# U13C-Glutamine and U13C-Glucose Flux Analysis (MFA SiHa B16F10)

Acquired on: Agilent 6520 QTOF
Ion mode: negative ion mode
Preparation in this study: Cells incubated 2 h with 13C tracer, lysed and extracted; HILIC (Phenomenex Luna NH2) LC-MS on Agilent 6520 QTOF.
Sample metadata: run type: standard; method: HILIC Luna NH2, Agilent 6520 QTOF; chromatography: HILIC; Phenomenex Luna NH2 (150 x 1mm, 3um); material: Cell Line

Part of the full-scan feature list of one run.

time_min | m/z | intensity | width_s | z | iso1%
0.85 | 249.033 | 2.4e3 | 91 | - | -
0.92 | 465.166 | 1.9e3 | 19 | - | -
0.95 | 289.060 | 1.9e3 | 51 | - | -
1.03 | 465.166 | 1.9e3 | 14 | - | -
1.08 | 417.072 | 1.5e4 | 4 | - | -
1.08 | 435.083 | 3.0e3 | 4 | 1 | 30
1.08 | 326.028 | 2.7e3 | 6 | - | -
1.08 | 329.092 | 2.1e3 | 3 | - | -
1.12 | 211.077 | 2.1e3 | 68 | - | -
1.20 | 392.290 | 2.1e3 | 57 | - | -
1.57 | 289.060 | 2.4e3 | 27 | - | -
1.57 | 194.938 | 1.9e3 | 37 | - | -
1.62 | 465.165 | 2.2e3 | 31 | - | -
1.63 | 211.074 | 1.9e3 | 6 | - | -
1.72 | 392.288 | 2.3e3 | 12 | 1 | 32
1.80 | 249.032 | 2.4e3 | 17 | - | -
1.90 | 275.106 | 2.4e3 | 35 | - | -
1.92 | 331.105 | 2.1e3 | 23 | - | -
1.92 | 174.059 | 2.0e3 | 38 | - | -
1.93 | 345.090 | 3.2e3 | 18 | - | -
1.93 | 304.062 | 1.8e3 | 26 | - | -
1.95 | 274.053 | 2.6e3 | 22 | - | -
1.95 | 253.023 | 2.2e3 | 28 | - | -
1.95 | 326.031 | 2.1e3 | 9 | - | -
1.95 | 388.135 | 1.9e3 | 14 | - | -
1.97 | 325.022 | 3.1e3 | 20 | - | -
1.98 | 253.020 | 2.3e3 | 10 | - | -
2.02 | 249.036 | 2.5e3 | 16 | - | -
2.03 | 285.100 | 2.0e3 | 16 | - | -
2.23 | 416.268 | 2.0e3 | 27 | - | -
2.30 | 253.092 | 2.7e3 | 27 | - | -
2.32 | 242.176 | 3.6e3 | 20 | 1 | 19
2.37 | 157.123 | 3.4e3 | 38 | - | -
2.38 | 336.327 | 3.1e4 | 16 | 1 | 26
2.40 | 366.337 | 3.2e3 | 25 | - | -
2.42 | 345.282 | 1.9e3 | 15 | - | -
2.45 | 389.307 | 2.3e3 | 42 | - | -
2.47 | 701.589 | 1.3e4 | 19 | 1 | 55
2.47 | 426.358 | 5.9e3 | 19 | 1 | 33
2.47 | 617.480 | 5.4e3 | 16 | 1 | 57
2.47 | 465.173 | 3.7e3 | 6 | 1 | 27
2.47 | 405.302 | 3.5e3 | 21 | - | -
2.47 | 533.390 | 1.9e3 | 4 | - | -
2.48 | 715.595 | 4.1e3 | 18 | 1 | 54
2.48 | 194.939 | 2.8e3 | 36 | - | -
2.48 | 205.159 | 2.4e3 | 23 | 1 | 24
2.48 | 473.380 | 1.9e3 | 8 | - | -
2.50 | 123.011 | 2.6e3 | 25 | - | -
2.50 | 345.285 | 2.4e3 | 9 | 1 | 35
2.50 | 473.385 | 2.1e3 | 15 | - | -
2.52 | 172.957 | 5.8e4 | 11 | - | -
2.52 | 154.947 | 4.1e4 | 11 | - | -
2.52 | 641.572 | 2.3e4 | 15 | 1 | 54
2.52 | 136.936 | 1.1e4 | 11 | - | -
2.52 | 186.973 | 1.1e4 | 9 | 1 | 12
2.52 | 599.232 | 9.9e3 | 17 | 1 | 48
2.52 | 173.957 | 6.5e3 | 11 | - | -
2.52 | 155.946 | 4.6e3 | 11 | - | -
2.52 | 168.962 | 4.5e3 | 10 | - | -
2.52 | 793.307 | 3.8e3 | 16 | 1 | 63
2.52 | 166.041 | 3.5e3 | 9 | - | -
2.52 | 225.026 | 3.3e3 | 13 | - | -
2.52 | 374.842 | 2.2e3 | 6 | - | -
2.52 | 314.873 | 1.9e3 | 10 | - | -
2.52 | 553.194 | 1.8e3 | 13 | - | -
2.53 | 313.078 | 2.5e4 | 11 | 1 | 28
2.53 | 359.117 | 4.0e3 | 14 | 1 | 30
2.53 | 306.907 | 2.4e3 | 6 | - | -
2.53 | 246.940 | 2.3e3 | 6 | - | -
2.53 | 645.535 | 2.3e3 | 12 | 1 | 56
2.53 | 263.006 | 2.0e3 | 9 | - | -
2.55 | 239.059 | 3.4e4 | 12 | 1 | 21
2.55 | 165.040 | 2.5e4 | 12 | 1 | 16
2.55 | 223.028 | 2.4e4 | 12 | - | -
2.55 | 297.047 | 5.6e3 | 12 | 1 | 29
2.55 | 91.022 | 4.3e3 | 11 | - | -
2.55 | 312.986 | 4.0e3 | 9 | 1 | 30
2.55 | 479.174 | 3.5e3 | 13 | 1 | 41
2.55 | 253.021 | 2.7e3 | 11 | - | -
2.55 | 433.136 | 2.3e3 | 12 | 1 | 41
2.55 | 177.039 | 2.2e3 | 11 | - | -
2.57 | 955.972 | 1.9e4 | 15 | 1 | 21
2.57 | 996.010 | 1.3e4 | 16 | 1 | 23
2.57 | 966.997 | 1.0e4 | 11 | 1 | 19
2.57 | 285.098 | 8.6e3 | 15 | 1 | 22
2.57 | 966.000 | 8.5e3 | 10 | - | -
2.57 | 149.009 | 6.4e3 | 12 | 1 | 15
2.57 | 224.028 | 5.4e3 | 12 | - | -
2.57 | 193.053 | 3.0e3 | 13 | - | -
2.57 | 1001.918 | 2.8e3 | 41 | - | -
2.57 | 982.995 | 2.7e3 | 20 | 1 | 23
2.57 | 452.817 | 2.4e3 | 8 | - | -
2.57 | 330.996 | 2.1e3 | 7 | - | -
2.57 | 601.233 | 2.1e3 | 18 | 1 | 36
2.57 | 705.550 | 2.0e3 | 13 | 1 | 53
2.57 | 120.038 | 2.0e3 | 20 | - | -
2.58 | 292.891 | 3.5e4 | 8 | - | -
2.58 | 405.155 | 2.5e4 | 16 | 1 | 34
2.58 | 370.867 | 1.4e4 | 8 | 1 | 31
2.58 | 310.901 | 1.3e4 | 9 | 1 | 22
2.58 | 352.857 | 1.2e4 | 9 | 1 | 28
2.58 | 293.890 | 8.1e3 | 8 | - | -
2.58 | 294.889 | 6.3e3 | 7 | - | -
2.58 | 93.035 | 5.5e3 | 9 | 1 | 8
2.58 | 274.881 | 4.6e3 | 8 | - | -
2.58 | 390.963 | 3.5e3 | 7 | 1 | 34
2.58 | 233.924 | 3.1e3 | 9 | - | -
2.58 | 412.825 | 3.0e3 | 7 | - | -
2.58 | 543.100 | 2.3e3 | 8 | - | -
2.58 | 234.923 | 2.3e3 | 10 | - | -
2.58 | 427.002 | 2.0e3 | 6 | - | -
2.58 | 408.989 | 2.0e3 | 6 | - | -
2.60 | 232.924 | 1.8e4 | 9 | - | -
2.60 | 331.267 | 1.5e4 | 7 | 1 | 26
2.60 | 211.079 | 1.1e4 | 10 | - | -
2.60 | 289.058 | 7.6e3 | 8 | 1 | 24
2.60 | 174.956 | 5.4e3 | 11 | - | -
2.60 | 156.945 | 3.5e3 | 10 | - | -
2.60 | 430.835 | 3.1e3 | 4 | - | -
2.60 | 336.898 | 3.0e3 | 9 | 1 | 28
2.60 | 409.243 | 3.0e3 | 8 | 1 | 37
2.60 | 265.146 | 2.6e3 | 9 | - | -
2.60 | 512.786 | 2.4e3 | 7 | - | -
2.60 | 212.079 | 2.3e3 | 14 | - | -
2.62 | 677.548 | 1.2e4 | 17 | 1 | 56
2.62 | 441.131 | 1.1e4 | 17 | 1 | 37
2.62 | 367.244 | 3.7e3 | 16 | 1 | 29
2.62 | 635.207 | 1.8e3 | 40 | 1 | 42
2.63 | 235.181 | 4.3e3 | 11 | - | -
2.63 | 233.154 | 3.0e3 | 10 | - | -
2.65 | 271.100 | 1.2e4 | 12 | 1 | 15
2.65 | 59.015 | 9.2e3 | 21 | - | -
2.65 | 272.102 | 2.2e3 | 17 | - | -
2.67 | 391.288 | 1.5e4 | 17 | 1 | 28
2.68 | 417.073 | 2.8e3 | 8 | 1 | 27
2.80 | 194.936 | 2.2e3 | 31 | - | -
2.93 | 194.930 | 1.9e3 | 8 | - | -
3.03 | 375.131 | 2.1e3 | 23 | 1 | 22
3.05 | 255.088 | 2.4e3 | 23 | - | -
3.08 | 411.107 | 2.3e3 | 18 | - | -
3.10 | 177.041 | 1.8e3 | 38 | - | -
3.12 | 208.070 | 1.8e3 | 30 | - | -
3.28 | 421.226 | 2.5e4 | 14 | 1 | 23
3.28 | 395.247 | 2.5e3 | 16 | 1 | 30
3.32 | 321.209 | 2.7e3 | 15 | 1 | 25
3.32 | 439.273 | 2.0e3 | 15 | 1 | 37
3.33 | 351.220 | 3.1e3 | 15 | - | -
3.33 | 381.231 | 3.0e3 | 13 | 1 | 23
3.35 | 337.206 | 3.5e3 | 13 | 1 | 25
3.35 | 367.232 | 2.1e3 | 17 | - | -
3.37 | 307.194 | 4.8e3 | 15 | - | -
3.38 | 465.304 | 1.2e4 | 14 | 1 | 33
3.38 | 367.225 | 2.3e3 | 8 | - | -
3.40 | 323.190 | 2.1e3 | 15 | 1 | 27
3.40 | 425.256 | 2.0e3 | 14 | - | -
3.42 | 293.179 | 1.0e4 | 14 | 1 | 19
3.43 | 249.031 | 2.4e3 | 30 | - | -
3.45 | 309.174 | 2.8e3 | 15 | 1 | 17
3.47 | 279.163 | 4.3e3 | 15 | 1 | 16
3.47 | 353.201 | 2.8e3 | 14 | 1 | 25
3.48 | 349.204 | 4.2e3 | 12 | 1 | 25
3.48 | 208.934 | 2.1e3 | 99 | - | -
3.53 | 265.147 | 2.3e4 | 15 | 1 | 16
3.53 | 339.199 | 6.2e3 | 15 | 1 | 27
3.60 | 325.184 | 1.6e4 | 15 | 1 | 23
3.70 | 311.168 | 1.3e4 | 15 | 1 | 24
3.73 | 297.152 | 5.2e3 | 15 | 1 | 20
3.78 | 443.133 | 2.0e3 | 24 | - | -
3.82 | 241.073 | 9.6e3 | 17 | 1 | 17
3.85 | 134.047 | 5.9e3 | 25 | 1 | 11
3.85 | 289.062 | 1.9e3 | 21 | - | -
3.93 | 249.034 | 2.2e3 | 17 | - | -
4.02 | 248.972 | 1.1e4 | 716 | - | -
4.03 | 251.096 | 3.1e3 | 13 | 1 | 15
4.22 | 311.295 | 3.9e3 | 18 | 1 | 28
4.25 | 249.030 | 2.1e3 | 8 | - | -
4.27 | 283.264 | 1.3e5 | 17 | 1 | 19
4.27 | 339.326 | 1.8e3 | 22 | - | -
4.28 | 281.248 | 9.0e3 | 16 | 1 | 20
4.28 | 379.251 | 5.2e3 | 17 | 1 | 30
4.30 | 313.040 | 3.4e3 | 65 | - | -
4.32 | 285.269 | 3.0e3 | 18 | - | -
4.32 | 246.047 | 1.9e3 | 45 | - | -
4.35 | 427.127 | 1.9e3 | 44 | - | -
4.37 | 269.248 | 5.6e3 | 19 | 1 | 24
4.37 | 391.017 | 3.0e3 | 72 | - | -
4.42 | 245.043 | 2.0e4 | 67 | - | -
4.42 | 247.041 | 1.1e4 | 81 | - | -
4.43 | 255.233 | 9.7e4 | 18 | 1 | 18
4.45 | 351.221 | 4.6e3 | 16 | - | -
4.47 | 209.067 | 4.1e3 | 72 | 1 | 14
4.47 | 253.217 | 3.1e3 | 19 | 1 | 21
4.47 | 443.132 | 2.4e3 | 145 | - | -
4.48 | 301.216 | 2.1e3 | 24 | - | -
4.50 | 249.033 | 2.4e3 | 18 | - | -
4.52 | 241.217 | 5.3e3 | 19 | 1 | 23
4.58 | 465.170 | 2.0e3 | 16 | - | -
4.60 | 211.075 | 1.9e3 | 31 | - | -
4.62 | 955.972 | 4.2e4 | 4 | 1 | 21
4.62 | 119.036 | 2.8e4 | 65 | 1 | 8
4.62 | 289.060 | 2.0e3 | 42 | 1 | 33
4.62 | 1176.233 | 2.0e3 | 3 | - | -
4.67 | 227.201 | 1.1e4 | 18 | 1 | 18
4.67 | 313.217 | 1.1e4 | 18 | 1 | 24
4.78 | 301.216 | 2.9e3 | 29 | - | -
4.80 | 303.232 | 5.8e3 | 18 | 1 | 26
4.82 | 208.934 | 2.5e3 | 37 | - | -
4.93 | 299.202 | 1.4e4 | 18 | 1 | 25
5.05 | 199.170 | 3.8e3 | 21 | 1 | 22
5.08 | 208.070 | 2.1e3 | 132 | - | -
5.12 | 417.073 | 9.6e3 | 4 | 1 | 20
5.12 | 435.083 | 1.9e3 | 5 | - | -
5.18 | 193.054 | 3.2e3 | 487 | - | -
5.25 | 194.935 | 2.0e3 | 87 | - | -
5.47 | 171.139 | 2.5e3 | 30 | - | -
5.55 | 289.061 | 2.0e3 | 69 | - | -
5.88 | 157.123 | 4.5e3 | 33 | - | -
6.07 | 233.046 | 1.9e3 | 65 | - | -
6.40 | 143.107 | 4.8e3 | 36 | 1 | 10
6.53 | 289.062 | 1.9e3 | 38 | - | -
6.57 | 194.938 | 2.0e3 | 9 | - | -
6.78 | 194.934 | 1.8e3 | 28 | - | -
6.90 | 406.158 | 1.9e3 | 170 | - | -
7.10 | 258.921 | 2.1e3 | 269 | - | -
7.13 | 211.077 | 1.9e3 | 108 | - | -
7.33 | 258.921 | 2.0e3 | 14 | - | -
7.38 | 289.060 | 1.9e3 | 14 | - | -
7.53 | 1040.038 | 7.8e3 | 21 | 1 | 29
7.75 | 194.933 | 1.9e3 | 34 | - | -
7.82 | 336.898 | 2.2e3 | 101 | - | -
7.82 | 289.061 | 1.9e3 | 51 | - | -
7.87 | 955.972 | 3.9e4 | 4 | 1 | 19
7.87 | 1176.233 | 2.0e3 | 8 | - | -
8.00 | 194.932 | 1.9e3 | 11 | - | -
8.02 | 255.231 | 3.6e3 | 13 | - | -
8.07 | 258.921 | 2.1e3 | 103 | - | -
8.07 | 465.168 | 2.0e3 | 34 | - | -
8.18 | 115.076 | 3.7e3 | 17 | - | -
8.20 | 208.070 | 2.2e3 | 250 | - | -
8.50 | 194.936 | 1.9e3 | 5 | - | -
8.55 | 242.176 | 8.8e3 | 16 | 1 | 15
8.82 | 233.045 | 2.1e3 | 102 | - | -
9.00 | 417.073 | 6.4e3 | 4 | - | -
9.02 | 194.936 | 2.3e3 | 22 | - | -
9.17 | 124.007 | 3.8e3 | 21 | - | -
9.18 | 152.002 | 3.9e3 | 14 | - | -
9.38 | 194.934 | 1.9e3 | 13 | - | -
9.53 | 275.106 | 1.9e3 | 215 | - | -
9.68 | 286.912 | 1.9e3 | 50 | - | -
9.83 | 286.911 | 2.2e3 | 17 | - | -
9.87 | 208.934 | 5.1e3 | 160 | - | -
9.88 | 325.028 | 2.2e3 | 74 | - | -
9.90 | 210.930 | 2.3e3 | 127 | - | -
9.92 | 247.042 | 7.3e3 | 225 | 1 | 14
10.00 | 249.033 | 3.4e3 | 332 | - | -
10.10 | 193.055 | 2.6e3 | 10 | - | -
10.18 | 233.045 | 1.8e3 | 64 | - | -
10.25 | 194.935 | 2.0e3 | 66 | - | -
10.43 | 137.036 | 1.8e3 | 17 | - | -
10.53 | 249.034 | 2.9e3 | 80 | - | -
10.83 | 176.982 | 2.3e3 | 201 | - | -
11.03 | 345.091 | 1.9e3 | 44 | - | -
11.12 | 437.087 | 2.3e3 | 18 | 1 | 24
11.12 | 288.910 | 1.8e3 | 13 | - | -
11.22 | 255.230 | 2.4e3 | 7 | - | -
11.33 | 286.911 | 3.7e3 | 112 | - | -
11.43 | 271.098 | 2.4e3 | 95 | - | -
11.43 | 345.090 | 2.1e3 | 24 | - | -
11.45 | 274.053 | 2.0e3 | 121 | - | -
11.65 | 957.961 | 2.1e3 | 7 | - | -
11.65 | 345.090 | 2.0e3 | 25 | 1 | 17
11.68 | 325.024 | 2.5e3 | 108 | - | -
11.68 | 193.054 | 2.2e3 | 81 | - | -
11.78 | 254.959 | 1.9e3 | 17 | - | -
11.88 | 249.033 | 2.3e3 | 29 | - | -
12.42 | 254.959 | 2.7e3 | 81 | - | -
12.45 | 156.952 | 2.2e3 | 94 | - | -
12.47 | 141.017 | 1.5e4 | 76 | - | -
12.48 | 194.939 | 2.8e3 | 116 | - | -
12.50 | 176.983 | 6.2e3 | 96 | - | -
12.63 | 116.963 | 4.4e3 | 135 | - | -
12.72 | 188.939 | 3.8e3 | 75 | - | -
12.75 | 122.967 | 2.6e3 | 108 | - | -
12.77 | 285.098 | 1.9e3 | 64 | - | -
12.93 | 285.100 | 1.8e3 | 16 | - | -
12.97 | 194.937 | 2.4e3 | 17 | - | -
13.22 | 249.031 | 1.8e3 | 19 | - | -
13.38 | 156.947 | 2.0e3 | 166 | - | -
13.63 | 265.148 | 2.7e3 | 47 | - | -
13.63 | 249.033 | 2.0e3 | 36 | - | -
13.78 | 325.020 | 2.1e3 | 16 | - | -
13.80 | 325.023 | 2.3e3 | 106 | - | -
13.85 | 405.156 | 2.0e3 | 42 | - | -
14.05 | 233.924 | 2.2e3 | 46 | - | -
14.08 | 155.947 | 2.4e3 | 96 | - | -
14.17 | 174.956 | 3.0e3 | 94 | - | -
14.20 | 255.233 | 2.1e3 | 111 | - | -
14.37 | 541.056 | 8.6e3 | 21 | 1 | 26
14.37 | 684.082 | 2.4e3 | 22 | - | -
14.38 | 663.104 | 7.4e3 | 22 | 1 | 22
14.40 | 562.035 | 6.9e3 | 22 | 1 | 20
14.42 | 540.053 | 4.5e4 | 20 | - | -
14.45 | 662.101 | 2.6e4 | 22 | - | -
14.63 | 364.888 | 1.8e3 | 21 | - | -
14.68 | 210.931 | 2.2e3 | 57 | - | -
14.73 | 195.048 | 4.0e3 | 78 | - | -
14.87 | 119.036 | 2.8e4 | 4 | - | -
14.87 | 965.996 | 5.3e3 | 4 | - | -
14.87 | 956.974 | 4.3e3 | 4 | - | -
15.07 | 1040.038 | 1.0e4 | 4 | 1 | 23
15.07 | 965.999 | 5.4e3 | 4 | - | -
15.08 | 955.971 | 1.7e4 | 4 | - | -
15.08 | 957.969 | 5.8e3 | 4 | - | -
15.20 | 234.922 | 2.7e3 | 134 | - | -
15.25 | 174.956 | 2.9e3 | 110 | - | -
15.28 | 449.289 | 2.0e3 | 148 | - | -
15.30 | 955.972 | 2.7e4 | 4 | 1 | 17
15.30 | 965.999 | 5.7e3 | 6 | - | -
15.30 | 1041.039 | 2.5e3 | 5 | - | -
15.30 | 1176.242 | 2.2e3 | 6 | - | -
15.32 | 265.149 | 6.3e3 | 9 | - | -
15.33 | 288.909 | 3.5e3 | 97 | 1 | 18
15.33 | 364.889 | 2.0e3 | 67 | 1 | 27
15.35 | 436.970 | 2.5e3 | 29 | - | -
15.37 | 208.934 | 5.6e3 | 101 | - | -
15.38 | 232.924 | 1.8e4 | 141 | - | -
15.40 | 286.912 | 6.7e3 | 119 | - | -
15.42 | 310.902 | 4.0e3 | 88 | - | -
15.43 | 955.971 | 6.0e4 | 4 | 1 | 18
15.43 | 119.036 | 3.2e4 | 4 | - | -
15.43 | 1040.038 | 8.2e3 | 4 | 1 | 28
15.43 | 966.000 | 6.7e3 | 4 | 1 | 49
15.43 | 1001.921 | 2.8e3 | 5 | - | -
15.47 | 233.924 | 3.0e3 | 101 | - | -
15.47 | 210.931 | 2.5e3 | 70 | - | -
15.58 | 306.076 | 1.9e4 | 27 | 1 | 15
15.62 | 980.016 | 1.7e5 | 5 | 1 | 21
15.62 | 955.972 | 1.1e5 | 3 | 1 | 19
15.62 | 119.036 | 4.5e4 | 4 | 1 | 7
15.62 | 805.985 | 2.5e4 | 5 | 1 | 18
15.62 | 966.001 | 8.4e3 | 4 | 1 | 48
15.62 | 255.233 | 4.8e3 | 4 | - | -
15.62 | 283.264 | 4.8e3 | 4 | 1 | 31
15.62 | 705.993 | 4.1e3 | 4 | - | -
15.62 | 982.996 | 3.9e3 | 5 | - | -
15.62 | 195.043 | 2.4e3 | 26 | - | -
15.62 | 880.021 | 2.1e3 | 5 | - | -
15.65 | 308.080 | 2.3e3 | 26 | - | -
15.67 | 292.891 | 7.3e3 | 121 | - | -
15.70 | 309.100 | 2.3e3 | 18 | - | -
15.72 | 352.858 | 2.1e3 | 50 | - | -
15.72 | 397.865 | 2.1e3 | 36 | - | -
15.80 | 370.868 | 2.2e3 | 72 | - | -
15.82 | 534.809 | 2.7e3 | 32 | - | -
15.83 | 265.148 | 6.4e3 | 105 | - | -
15.83 | 456.831 | 2.1e3 | 29 | - | -
15.85 | 263.005 | 1.1e4 | 55 | - | -
15.85 | 436.969 | 3.6e3 | 28 | - | -
15.85 | 194.906 | 2.5e3 | 61 | - | -
15.87 | 396.865 | 6.6e3 | 43 | - | -
15.87 | 474.842 | 5.5e3 | 42 | 1 | 38
15.87 | 395.868 | 1.8e3 | 35 | - | -
15.92 | 432.264 | 1.9e3 | 322 | - | -
15.93 | 728.150 | 2.2e3 | 37 | - | -
16.00 | 572.079 | 2.0e3 | 22 | - | -
16.05 | 542.069 | 3.4e3 | 21 | 1 | 22
16.08 | 236.988 | 1.5e4 | 25 | - | -
16.08 | 117.020 | 6.6e3 | 18 | - | -
16.10 | 133.014 | 6.6e4 | 21 | 1 | 6
16.10 | 115.004 | 1.5e4 | 21 | 1 | 8
16.10 | 71.015 | 3.2e3 | 20 | - | -
16.13 | 235.991 | 4.3e3 | 23 | - | -
16.15 | 237.991 | 2.2e3 | 15 | - | -
16.18 | 392.944 | 2.3e3 | 28 | - | -
16.18 | 194.929 | 2.0e3 | 15 | - | -
16.20 | 314.965 | 8.8e3 | 26 | - | -
16.20 | 391.572 | 6.9e3 | 20 | 2 | 44
16.22 | 784.149 | 5.0e4 | 21 | 1 | 34
16.22 | 806.126 | 5.5e3 | 23 | 1 | 33
16.27 | 313.970 | 2.3e3 | 26 | - | -
16.28 | 331.555 | 2.5e3 | 22 | 2 | 37
16.30 | 462.943 | 3.4e3 | 18 | - | -
16.32 | 229.012 | 1.6e4 | 16 | 1 | 7
16.32 | 138.981 | 3.0e3 | 16 | - | -
16.33 | 384.966 | 8.8e3 | 17 | 1 | 16
16.33 | 306.989 | 4.6e3 | 17 | - | -
16.33 | 270.966 | 3.6e3 | 11 | - | -
16.33 | 686.099 | 3.1e3 | 21 | - | -
16.33 | 207.014 | 2.2e3 | 12 | - | -
16.35 | 664.117 | 3.5e4 | 20 | 1 | 26
16.42 | 252.915 | 6.9e3 | 11 | 1 | 13
16.42 | 96.968 | 4.4e3 | 23 | - | -
16.42 | 426.883 | 1.8e3 | 16 | - | -
16.43 | 366.927 | 5.7e3 | 19 | - | -
16.43 | 348.908 | 4.5e3 | 15 | - | -
16.43 | 198.954 | 3.0e3 | 35 | - | -
16.43 | 330.895 | 2.1e3 | 15 | - | -
16.45 | 288.949 | 1.0e4 | 18 | 1 | 16
16.47 | 356.991 | 1.9e3 | 16 | - | -
16.48 | 289.033 | 1.7e4 | 21 | - | -
